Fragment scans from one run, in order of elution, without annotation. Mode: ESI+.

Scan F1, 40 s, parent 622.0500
    248.992 59
    379.835 100
    380.902 66
    392.928 84
    394.867 70
    397.148 80
    408.907 73
    539.997 57
    551.034 41
    557.817 43

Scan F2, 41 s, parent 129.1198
    90.509 64
    108.993 54
    113.966 100

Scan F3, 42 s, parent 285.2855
    107.085 53
    117.088 59
    173.152 53
    215.205 49
    222.866 52
    232.876 57
    241.041 48
    248.249 57
    283.105 51
    285.284 100

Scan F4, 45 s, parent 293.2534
    157.083 49
    160.135 100
    198.920 28
    206.014 33
    206.972 24
    240.893 30
    251.971 30
    273.213 25
    289.099 31
    291.142 53

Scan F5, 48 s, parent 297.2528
    205.045 34
    239.238 41
    239.280 46
    243.096 34
    257.247 100
    258.258 85
    259.970 53
    260.840 35
    271.955 35
    283.168 41

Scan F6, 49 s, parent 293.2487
    157.096 20
    160.132 43
    160.151 18
    211.983 18
    216.833 27
    247.043 19
    291.105 22
    291.139 100
    291.186 19
    293.250 32

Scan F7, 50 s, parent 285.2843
    101.949 100
    103.073 77
    149.154 79
    150.147 97
    153.124 66
    155.948 72
    157.081 95
    159.137 71
    246.949 72
    283.293 69

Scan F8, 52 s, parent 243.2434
    131.975 56
    150.979 17
    157.088 52
    161.918 51
    168.914 49
    183.133 100
    201.963 45
    210.199 19

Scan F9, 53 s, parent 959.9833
    148.096 98
    183.983 89
    308.833 66
    353.865 68
    391.266 100
    507.741 72
    771.739 96
    806.146 72
    812.491 74
    899.077 77

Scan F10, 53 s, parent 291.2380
    160.135 45
    205.952 35
    208.906 39
    219.072 36
    230.904 33
    246.056 42
    253.889 44
    273.216 100
    275.214 36
    289.207 58

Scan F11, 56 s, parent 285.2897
    113.056 68
    118.942 96
    135.109 70
    161.088 66
    191.967 50
    196.020 68
    227.203 78
    258.071 68
    261.033 64
    266.023 100

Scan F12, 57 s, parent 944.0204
    419.793 100
    471.514 71
    554.786 62
    656.845 72
    690.868 60
    716.822 62
    747.083 57
    759.484 68
    766.695 71
    797.300 77

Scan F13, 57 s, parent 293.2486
    153.908 23
    157.083 28
    160.134 100
    167.139 40
    181.876 20
    221.991 31
    273.216 31
    274.231 41
    291.139 86
    293.245 66

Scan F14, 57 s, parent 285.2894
    109.103 88
    187.167 75
    229.220 73
    246.943 75
    249.224 75
    256.995 77
    265.251 88
    266.013 75
    267.160 100
    283.256 96

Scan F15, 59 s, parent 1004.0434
    205.045 27
    414.292 24
    446.452 40
    480.765 31
    550.865 36
    784.660 30
    885.810 28
    925.633 27
    943.985 100
    947.743 25

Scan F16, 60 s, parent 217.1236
    125.007 50
    131.053 100
    137.898 73
    155.040 67
    157.018 40
    172.106 8
    188.938 62
    215.088 97

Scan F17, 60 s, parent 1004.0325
    651.903 20
    737.780 21
    755.558 26
    805.891 24
    837.141 20
    844.282 20
    895.316 21
    908.012 27
    943.997 100
    945.003 52

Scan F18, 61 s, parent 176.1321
    106.994 37
    122.953 30
    126.963 38
    158.004 61
    158.080 26
    158.119 100
    158.961 53
    159.017 32
    176.133 93

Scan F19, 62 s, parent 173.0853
    131.929 80
    133.939 100
    140.950 62
    151.077 72
    151.934 69
    154.051 52
    156.964 57
    171.134 36

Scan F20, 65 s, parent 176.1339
    96.945 39
    100.079 36
    138.123 41
    144.028 44
    150.025 42
    150.975 46
    158.006 100
    158.115 94
    158.966 50
    174.120 39

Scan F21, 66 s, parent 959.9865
    318.882 57
    474.816 38
    564.014 35
    578.169 42
    585.810 55
    738.791 38
    793.043 42
    821.413 37
    941.030 40
    957.991 100

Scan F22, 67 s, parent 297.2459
    97.065 39
    208.033 57
    224.959 36
    228.886 50
    238.902 36
    240.992 36
    241.922 43
    254.910 54
    257.252 100
    275.264 47

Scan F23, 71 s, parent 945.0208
    408.802 60
    430.694 52
    500.806 72
    559.256 82
    564.841 100
    647.095 68
    806.891 58
    826.987 42
    830.934 40
    872.771 56

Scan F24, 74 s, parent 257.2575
    98.097 76
    103.075 72
    121.098 63
    131.005 71
    154.914 71
    195.120 72
    205.099 57
    219.208 79
    219.924 57
    239.150 100

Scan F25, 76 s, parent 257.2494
    134.100 33
    135.118 38
    140.120 29
    146.961 40
    196.082 29
    199.097 35
    215.196 35
    218.972 35
    242.025 35
    257.249 100

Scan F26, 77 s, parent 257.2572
    173.082 75
    231.028 64
    239.145 79
    255.250 100

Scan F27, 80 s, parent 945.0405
    322.880 100
    414.911 74
    427.879 96
    503.964 74
    545.076 81
    657.962 87
    740.771 85
    767.709 81
    781.620 74
    933.234 66

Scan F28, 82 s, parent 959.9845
    413.935 82
    696.292 86
    720.812 76
    805.795 72
    805.925 100
    825.661 80
    825.987 68
    855.873 88
    894.626 80
    958.000 76

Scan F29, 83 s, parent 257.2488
    189.168 51
    205.184 56
    214.010 16
    218.928 37
    219.909 42
    239.151 100
    241.152 53
    241.830 44
    252.960 60
    255.123 60

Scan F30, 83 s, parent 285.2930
    163.967 28
    167.036 46
    176.131 48
    180.935 70
    202.183 47
    209.007 38
    265.246 100
    283.179 80

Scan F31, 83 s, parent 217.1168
    172.969 94
    176.930 69
    178.904 66
    189.946 42
    192.118 100
    195.948 51
    215.161 82
    215.240 42

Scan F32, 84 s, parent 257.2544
    96.918 76
    124.074 73
    135.005 71
    142.941 75
    159.140 67
    198.004 70
    230.889 71
    237.272 100
    239.151 89
    255.234 86

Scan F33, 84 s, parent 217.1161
    174.992 92
    186.892 90
    187.192 63
    192.088 20
    193.005 100
    194.944 92
    197.084 63
    199.943 73
    210.130 75
    215.173 71

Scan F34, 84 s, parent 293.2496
    100.073 33
    139.118 30
    140.105 31
    160.135 47
    161.137 39
    162.006 33
    194.950 34
    221.944 29
    273.220 100
    274.214 32

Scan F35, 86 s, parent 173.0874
    115.030 63
    128.968 73
    138.977 61
    152.055 88
    158.000 49
    158.117 100

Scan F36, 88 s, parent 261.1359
    123.908 10
    187.919 60
    197.953 32
    208.199 10
    221.114 43
    223.107 100
    226.891 72
    237.088 57
    245.956 25
    259.114 28

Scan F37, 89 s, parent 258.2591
    131.001 24
    187.927 44
    187.952 79
    199.960 30
    217.995 100
    220.136 67
    223.098 46
    233.955 41
    239.148 20
    256.253 49

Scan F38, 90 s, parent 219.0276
    125.985 41
    142.905 27
    144.997 31
    147.074 6
    160.987 31
    176.938 56
    182.988 38
    188.779 6
    203.004 35
    217.105 100

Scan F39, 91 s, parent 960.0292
    560.028 100
    701.715 81
    712.843 68
    788.885 62
    789.382 70
    803.363 74
    888.062 66
    923.056 79
    944.017 68
    957.991 87

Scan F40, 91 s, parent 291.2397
    102.092 60
    116.110 78
    141.108 74
    158.120 95
    160.133 100
    233.952 79
    273.131 48
    273.216 83
    274.214 74
    289.136 59

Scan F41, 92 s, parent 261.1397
    218.931 98
    220.970 98
    227.017 98
    229.051 100
    230.197 11
    235.010 76
    245.133 76
    252.094 13
    259.262 84

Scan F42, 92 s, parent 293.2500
    142.123 44
    142.958 33
    160.135 71
    161.135 32
    188.897 39
    247.062 36
    251.971 36
    266.919 40
    279.139 36
    291.143 100

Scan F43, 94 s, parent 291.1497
    102.092 42
    140.105 39
    158.117 33
    160.133 100
    238.014 35
    249.881 35
    253.021 32
    273.217 82
    274.228 33
    289.211 36

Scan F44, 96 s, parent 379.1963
    250.089 31
    279.991 37
    283.809 29
    294.803 24
    301.116 31
    313.219 35
    335.162 30
    336.244 37
    354.186 17
    379.194 100

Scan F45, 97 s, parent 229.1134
    113.961 41
    148.104 34
    159.969 37
    163.935 32
    183.929 35
    186.961 100
    187.936 50
    209.085 31
    227.140 39
    227.191 40

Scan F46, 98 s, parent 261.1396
    110.034 94
    128.071 89
    138.881 13
    158.047 96
    177.962 85
    190.959 77
    195.125 100
    259.252 74

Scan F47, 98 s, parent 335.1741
    203.986 10
    245.074 33
    262.998 30
    290.098 46
    312.128 34
    335.169 100

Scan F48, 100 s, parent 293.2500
    141.111 48
    142.119 48
    160.135 100
    208.984 40
    221.947 47
    250.961 42
    257.244 55
    271.084 65
    273.220 89
    274.215 82

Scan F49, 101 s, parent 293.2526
    125.133 30
    160.133 100
    161.136 38
    188.957 33
    204.934 53
    206.043 38
    211.980 36
    250.999 46
    274.221 33
    291.145 41

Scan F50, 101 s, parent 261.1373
    175.074 72
    183.047 52
    218.907 100
    220.990 53
    239.041 50
    240.995 69
    242.102 39
    244.996 27

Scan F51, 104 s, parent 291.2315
    115.960 32
    144.104 45
    160.135 100
    161.134 51
    175.032 42
    202.999 40
    252.986 75
    273.220 32
    275.200 61
    275.260 32

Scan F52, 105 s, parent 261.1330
    130.087 10
    180.972 13
    182.945 8
    203.143 14
    204.993 12
    237.137 18
    239.007 12
    240.958 11
    245.978 14
    261.130 100

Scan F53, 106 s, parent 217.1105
    90.907 69
    131.005 69
    150.977 91
    158.974 67
    171.976 86
    188.148 97
    194.991 72
    208.889 55
    215.088 100
    215.126 53

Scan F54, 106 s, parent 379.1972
    133.001 21
    161.020 25
    193.976 30
    234.915 23
    237.983 25
    281.126 26
    320.988 22
    334.149 28
    362.056 22
    379.192 100

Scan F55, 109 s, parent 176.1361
    132.027 100
    158.003 71
    158.113 100
    158.821 69
    158.961 53
    161.088 76
    174.064 66
    174.093 64
    174.114 88

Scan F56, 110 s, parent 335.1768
    151.062 94
    195.776 45
    233.897 95
    274.000 52
    283.105 79
    296.894 100
    297.004 45
    310.061 81
    317.852 27
    333.193 56

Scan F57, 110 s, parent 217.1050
    130.007 41
    156.929 38
    159.971 35
    174.004 44
    174.997 39
    176.940 50
    193.002 31
    196.115 43
    215.087 30
    217.103 100

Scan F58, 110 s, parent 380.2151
    107.012 68
    162.014 100
    232.897 79
    285.003 79
    319.226 80
    338.202 75
    355.183 88
    355.926 93
    357.196 68
    377.237 57

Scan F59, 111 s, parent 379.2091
    110.975 100
    164.919 69
    299.158 71
    313.046 63
    319.194 80
    326.850 71
    326.969 86
    355.179 20
    359.320 74

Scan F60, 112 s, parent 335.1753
    104.999 54
    113.098 10
    131.906 46
    178.965 85
    187.971 82
    188.930 72
    251.876 85
    279.092 100
    314.895 70

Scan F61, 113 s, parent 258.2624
    141.946 82
    158.140 80
    170.879 73
    186.963 86
    195.177 73
    198.956 82
    212.113 100
    219.213 75
    225.882 96
    240.991 78

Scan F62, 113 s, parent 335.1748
    191.151 12
    200.864 82
    202.874 61
    239.056 86
    246.993 100
    247.043 96
    293.298 20
    300.839 90
    322.258 74
    333.165 65

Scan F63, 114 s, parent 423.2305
    172.067 79
    200.030 59
    213.059 60
    323.231 100
    346.078 71
    357.217 76
    373.187 63
    379.191 66
    396.715 60
    398.886 62

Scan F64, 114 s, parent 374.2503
    215.865 45
    226.930 37
    230.898 30
    277.177 32
    289.061 58
    290.871 41
    326.828 26
    331.188 42
    354.909 41
    357.208 100

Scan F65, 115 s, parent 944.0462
    476.742 63
    478.821 70
    483.009 89
    683.580 84
    709.811 66
    727.787 66
    781.824 59
    805.279 100
    834.700 73
    917.441 75

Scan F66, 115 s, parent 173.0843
    125.987 44
    131.929 100
    140.961 41
    145.109 26
    154.050 49
    154.968 42
    158.002 7

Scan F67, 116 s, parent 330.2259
    145.085 29
    204.054 24
    244.945 39
    273.055 30
    283.932 42
    288.845 25
    288.902 46
    295.196 28
    313.184 100
    313.271 32

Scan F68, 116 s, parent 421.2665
    238.963 63
    271.103 58
    276.171 62
    335.162 52
    380.979 61
    382.234 55
    401.038 76
    402.243 100
    418.257 56
    419.287 56

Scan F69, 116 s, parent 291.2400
    142.126 63
    160.141 87
    161.139 78
    193.956 64
    226.966 100
    232.891 76
    273.215 100
    274.212 67
    287.055 73
    289.217 70

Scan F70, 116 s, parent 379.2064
    193.020 59
    232.075 57
    233.854 48
    302.020 61
    318.085 71
    319.173 100
    338.135 63
    355.189 62
    355.902 61
    364.223 52

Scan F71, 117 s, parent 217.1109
    113.963 32
    129.977 35
    174.992 26
    176.932 35
    177.986 43
    194.941 35
    199.959 37
    212.951 29
    215.090 28
    217.109 100

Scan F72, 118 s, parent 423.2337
    166.802 64
    237.106 62
    249.931 67
    257.064 79
    278.862 74
    311.811 62
    339.195 74
    360.893 100
    383.339 97
    421.223 70

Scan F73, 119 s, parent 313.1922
    101.064 47
    119.072 58
    133.087 100
    145.085 47
    176.078 56
    177.949 53
    205.965 59
    250.989 53
    267.159 44
    298.290 51

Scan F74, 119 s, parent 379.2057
    227.040 100
    236.910 76
    295.192 79
    295.855 67
    306.100 81
    332.046 98
    355.193 76
    356.180 100
    356.266 93
    360.217 98

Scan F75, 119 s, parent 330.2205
    183.966 28
    232.093 13
    271.210 21
    306.890 31
    313.186 100
    314.197 23
    314.846 16
    314.991 19
    315.191 21
    328.199 15

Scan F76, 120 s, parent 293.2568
    102.093 29
    160.131 100
    212.942 15
    259.918 20
    274.213 26
    275.216 16
    290.225 15

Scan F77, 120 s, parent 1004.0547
    452.940 23
    487.378 26
    603.150 23
    655.441 38
    774.873 26
    806.865 19
    866.584 27
    878.043 19
    943.995 100
    945.012 50

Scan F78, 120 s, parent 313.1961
    101.057 72
    128.983 70
    133.088 78
    145.089 100
    177.011 75
    196.862 79
    197.119 72
    207.127 76
    231.063 73
    267.953 75

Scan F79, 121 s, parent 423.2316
    232.890 100
    294.116 77
    313.214 87
    318.170 83
    334.152 75
    339.190 58
    375.214 75
    382.899 65
    384.193 48
    405.316 77

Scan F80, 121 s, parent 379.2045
    167.010 88
    195.981 77
    255.065 63
    292.875 69
    312.049 60
    322.965 69
    331.227 90
    339.219 77
    358.207 100
    361.396 58

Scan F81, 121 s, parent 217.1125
    92.901 70
    118.075 100
    129.975 72
    140.907 54
    160.908 79
    161.909 82
    194.932 63

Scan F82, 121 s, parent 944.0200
    323.233 55
    365.123 65
    449.347 82
    598.137 76
    675.426 44
    731.736 61
    764.297 100
    808.844 65
    822.756 47
    849.699 63

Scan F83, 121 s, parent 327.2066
    82.012 43
    139.040 30
    267.268 76
    268.840 58
    277.170 30
    285.277 37
    286.275 54
    294.993 39
    313.184 100
    325.236 35

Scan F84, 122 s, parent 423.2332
    146.984 100
    281.132 68
    295.192 68
    333.919 79
    340.194 75
    341.197 51
    354.095 94
    380.233 57
    386.916 79
    421.338 100

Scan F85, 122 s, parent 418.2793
    190.118 25
    191.883 55
    277.800 43
    291.192 33
    321.965 33
    375.800 27
    378.203 31
    401.239 100
    402.242 27
    403.244 72

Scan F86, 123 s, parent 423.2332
    97.992 70
    135.006 100
    151.951 90
    185.017 84
    201.931 70
    243.074 76
    287.874 68
    289.870 80
    339.204 92
    354.976 88

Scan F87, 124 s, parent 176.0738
    98.098 49
    101.024 45
    128.954 50
    128.988 34
    132.002 37
    144.049 36
    158.001 48
    158.115 59
    174.110 71
    176.070 100

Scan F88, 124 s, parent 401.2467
    156.913 100
    245.116 88
    306.044 100
    355.122 73
    359.239 92
    372.233 79

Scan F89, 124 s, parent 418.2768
    135.039 25
    268.162 20
    321.865 21
    335.164 27
    337.210 21
    348.193 23
    376.935 24
    398.273 20
    401.241 100
    402.259 26

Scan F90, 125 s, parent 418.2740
    189.116 37
    288.932 41
    296.081 31
    314.797 31
    321.950 31
    370.779 36
    380.241 39
    401.240 100
    402.230 33
    404.235 30

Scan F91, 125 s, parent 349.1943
    220.779 14
    242.844 86
    276.101 16
    279.154 60
    288.094 100
    306.006 74
    313.291 91
    347.284 63

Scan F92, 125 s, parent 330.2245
    101.060 30
    214.877 26
    239.243 23
    256.981 26
    258.019 31
    289.927 29
    298.084 32
    308.961 29
    313.186 100
    313.908 22

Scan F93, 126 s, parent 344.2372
    218.012 18
    222.135 20
    227.004 26
    260.971 23
    280.032 28
    283.181 31
    297.030 30
    310.919 22
    327.197 100
    328.207 28

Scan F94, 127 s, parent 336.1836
    107.074 68
    163.147 65
    198.188 64
    257.096 62
    274.856 35
    290.948 100
    294.211 52
    295.130 52
    332.833 29
    332.949 57

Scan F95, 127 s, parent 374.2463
    181.100 18
    190.121 22
    231.009 31
    269.153 20
    287.088 26
    315.055 25
    324.967 20
    341.969 22
    357.212 100
    358.282 27

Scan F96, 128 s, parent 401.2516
    177.109 91
    195.124 82
    233.140 72
    251.162 69
    295.192 77
    296.167 82
    299.157 71
    317.177 100
    335.159 63
    362.884 60

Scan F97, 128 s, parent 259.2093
    156.139 100
    157.139 14
    159.134 11
    164.998 11
    189.017 13
    201.188 17
    257.250 13

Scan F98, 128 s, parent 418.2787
    131.974 19
    133.090 22
    145.086 29
    207.123 21
    275.163 29
    380.221 22
    396.247 21
    399.127 25
    401.237 100
    402.246 66

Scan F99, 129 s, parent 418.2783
    265.088 14
    272.998 15
    353.227 13
    357.202 16
    378.203 13
    383.238 15
    401.238 100
    402.239 51
    403.240 13
    410.165 14

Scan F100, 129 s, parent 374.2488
    133.085 17
    242.925 26
    285.036 19
    308.929 17
    313.182 21
    354.133 18
    357.212 100
    358.214 26
    358.239 11
    372.221 15

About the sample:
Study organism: Homo sapiens
Acquired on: maXis
Dataset: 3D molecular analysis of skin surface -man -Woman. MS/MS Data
